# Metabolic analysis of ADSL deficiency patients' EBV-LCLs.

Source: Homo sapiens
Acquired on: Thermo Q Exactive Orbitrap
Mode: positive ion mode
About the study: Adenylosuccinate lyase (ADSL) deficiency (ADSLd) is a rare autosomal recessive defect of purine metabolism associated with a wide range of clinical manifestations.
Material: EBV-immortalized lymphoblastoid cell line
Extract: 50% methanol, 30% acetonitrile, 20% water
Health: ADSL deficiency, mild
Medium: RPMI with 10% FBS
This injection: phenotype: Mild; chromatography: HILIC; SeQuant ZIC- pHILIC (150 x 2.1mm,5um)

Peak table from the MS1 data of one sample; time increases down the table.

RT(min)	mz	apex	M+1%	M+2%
6.68	215.094	1.8e5	-	-
6.68	154.026	1.7e5	-	-
6.68	428.239	1.6e5	-	-
6.68	306.181	1.5e5	-	-
6.70	81.045	9.0e5	-	-
6.70	610.182	1.7e5	-	-
6.70	212.127	1.6e5	-	-
6.70	117.087	1.4e5	-	-
6.72	273.167	3.9e5	-	-
6.72	214.099	3.1e5	-	-
6.72	217.993	1.6e5	-	-
6.72	212.063	1.5e5	-	-
6.72	483.408	1.4e5	-	-
6.72	210.170	1.4e5	-	-
6.72	112.076	1.4e5	-	-
6.74	215.125	3.1e5	-	-
6.74	82.945	1.6e5	-	-
6.74	503.051	1.5e5	-	-
6.74	107.061	1.4e5	-	-
6.76	98.984	2.1e5	-	-
6.78	718.021	3.0e5	-	-
6.78	275.952	1.7e5	-	-
6.78	605.063	1.2e5	-	-
6.80	497.060	3.2e5	-	-
6.80	716.024	2.3e5	-	-
6.80	658.066	1.3e5	-	-
6.80	343.006	9.0e4	-	-
6.83	499.057	4.0e5	-	-
6.83	338.050	3.9e5	-	-
6.83	400.244	3.6e5	-	-
6.83	446.053	3.5e5	-	-
6.83	444.056	3.1e5	-	-
6.83	501.054	3.1e5	-	-
6.83	80.948	3.0e5	-	-
6.83	340.047	3.0e5	-	-
6.83	720.019	2.3e5	-	-
6.83	721.055	2.2e5	-	-
6.83	336.053	1.8e5	-	-
6.83	554.057	1.4e5	50	-
6.83	342.044	1.4e5	-	-
6.83	495.062	1.2e5	-	-
6.83	450.048	1.2e5	-	-
6.83	285.047	1.2e5	-	-
6.83	553.058	1.1e5	-	-
6.83	660.062	1.1e5	-	-
6.83	607.060	1.1e5	-	-
6.83	609.056	9.2e4	-	-
6.83	389.056	8.3e4	-	-
6.83	160.108	8.0e4	-	-
6.85	707.075	3.3e5	-	-
6.85	448.051	2.1e5	-	-
6.85	722.016	1.5e5	-	-
6.85	393.050	1.3e5	-	-
6.85	283.050	1.2e5	-	-
6.85	714.027	1.2e5	-	-
6.85	130.050	1.1e5	-	-
6.85	552.060	1.1e5	-	-
6.85	197.117	9.4e4	-	-
6.85	395.048	8.7e4	-	-
6.85	226.108	8.4e4	-	-
6.85	287.044	8.2e4	-	-
6.87	212.107	2.0e5	-	-
6.87	442.059	1.3e5	-	-
6.87	206.102	9.3e4	-	-
6.89	284.099	3.1e5	-	-
6.89	212.085	3.0e5	-	-
6.89	391.053	1.3e5	-	-
6.89	199.108	1.3e5	-	-
6.89	212.065	1.1e5	-	-
6.89	156.984	8.3e4	-	-
6.89	177.043	8.3e4	-	-
6.91	212.087	2.7e5	-	-
6.91	152.057	1.6e5	-	-
6.95	198.011	2.1e5	-	-
6.95	264.159	9.4e4	-	-
6.95	200.008	8.1e4	-	-
6.97	383.217	1.5e5	-	-
6.97	139.050	1.1e5	-	-
6.97	144.065	9.2e4	-	-
6.97	540.446	8.7e4	-	-
6.97	115.076	8.4e4	-	-
6.97	138.091	7.9e4	-	-
6.99	146.081	3.1e5	-	-
6.99	229.141	1.1e5	-	-
6.99	174.033	1.0e5	-	-
6.99	294.033	9.0e4	-	-
6.99	224.186	9.0e4	-	-
6.99	215.103	8.2e4	-	-
6.99	288.253	8.1e4	-	-
7.01	126.137	8.6e5	-	-
7.01	123.055	4.1e5	-	-
7.01	282.120	2.5e5	-	-
7.01	171.096	2.0e5	-	-
7.01	199.071	1.4e5	-	-
7.01	280.165	1.4e5	-	-
7.01	244.118	1.2e5	-	-
7.01	306.181	1.1e5	-	-
7.01	538.163	8.6e4	-	-
7.01	159.076	8.4e4	-	-
7.04	270.181	2.3e5	-	-
